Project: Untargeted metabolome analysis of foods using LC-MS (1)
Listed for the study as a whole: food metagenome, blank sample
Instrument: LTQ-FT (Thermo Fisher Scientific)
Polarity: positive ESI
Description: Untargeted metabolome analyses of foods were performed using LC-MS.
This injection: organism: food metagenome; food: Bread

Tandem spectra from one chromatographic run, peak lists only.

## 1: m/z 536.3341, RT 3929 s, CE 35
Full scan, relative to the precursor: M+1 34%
mz	INTENSITY
184.151	228
500.443	348
518.395	9999

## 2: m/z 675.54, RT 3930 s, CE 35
mz	INTENSITY
274.212	829
317.215	1677
337.117	1016
363.237	4133
405.419	539
418.324	1781
501.600	1593
513.150	635
528.694	2125
532.432	1793
541.313	2070
586.398	394
633.833	587
639.052	1072
639.697	2793
652.487	1330
653.650	1522
655.418	1539
657.432	9999
658.405	3557

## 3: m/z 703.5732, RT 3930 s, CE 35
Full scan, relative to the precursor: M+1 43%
mz	INTENSITY
275.279	1238
375.281	2578
422.318	419
436.483	1582
464.334	1279
587.412	745
607.288	419
662.779	1035
669.609	4792
673.964	2292
686.538	9999
687.644	3855

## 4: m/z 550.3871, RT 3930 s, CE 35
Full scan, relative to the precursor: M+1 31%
mz	INTENSITY
184.084	1276
509.167	231
532.426	9999

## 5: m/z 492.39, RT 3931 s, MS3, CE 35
mz	INTENSITY
432.847	671
433.496	9999
448.448	493
474.137	1629

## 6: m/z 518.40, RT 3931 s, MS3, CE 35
mz	INTENSITY
184.047	7338
500.309	9999

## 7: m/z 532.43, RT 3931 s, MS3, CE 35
mz	INTENSITY
162.997	435
337.448	572
349.442	272
406.472	458
473.415	9999
514.880	341
523.722	322

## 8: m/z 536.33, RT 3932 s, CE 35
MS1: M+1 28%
mz	INTENSITY
500.243	365
518.326	9999

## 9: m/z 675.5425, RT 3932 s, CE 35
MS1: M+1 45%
mz	INTENSITY
237.996	296
269.213	293
274.227	630
281.142	572
292.331	532
309.065	812
316.221	299
317.275	475
379.242	579
397.356	1805
411.156	345
429.381	2116
455.488	562
458.482	293
510.375	474
511.172	267
513.441	662
514.619	817
538.435	424
539.108	1285
542.888	814
549.123	604
557.705	557
576.771	2157
591.767	1181
593.928	553
597.942	531
606.624	5190
611.594	5288
614.194	3698
629.444	765
637.004	727
639.314	719
640.635	266
644.965	449
657.298	9999

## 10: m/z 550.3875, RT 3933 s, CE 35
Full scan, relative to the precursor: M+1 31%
mz	INTENSITY
184.061	1034
516.569	208
532.418	9999

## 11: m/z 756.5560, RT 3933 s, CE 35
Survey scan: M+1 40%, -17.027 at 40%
mz	INTENSITY
425.507	434
432.838	1052
454.324	1373
509.466	952
533.813	1892
584.432	1374
602.708	998
638.397	480
682.311	899
700.103	2585
743.158	9999

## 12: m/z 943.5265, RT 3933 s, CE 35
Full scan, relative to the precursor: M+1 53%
mz	INTENSITY
326.242	6362
416.294	2396
441.356	3535
595.399	3423
622.351	1839
633.341	1266
667.555	3972
790.085	9999
897.321	1376
901.937	9735
917.203	1822
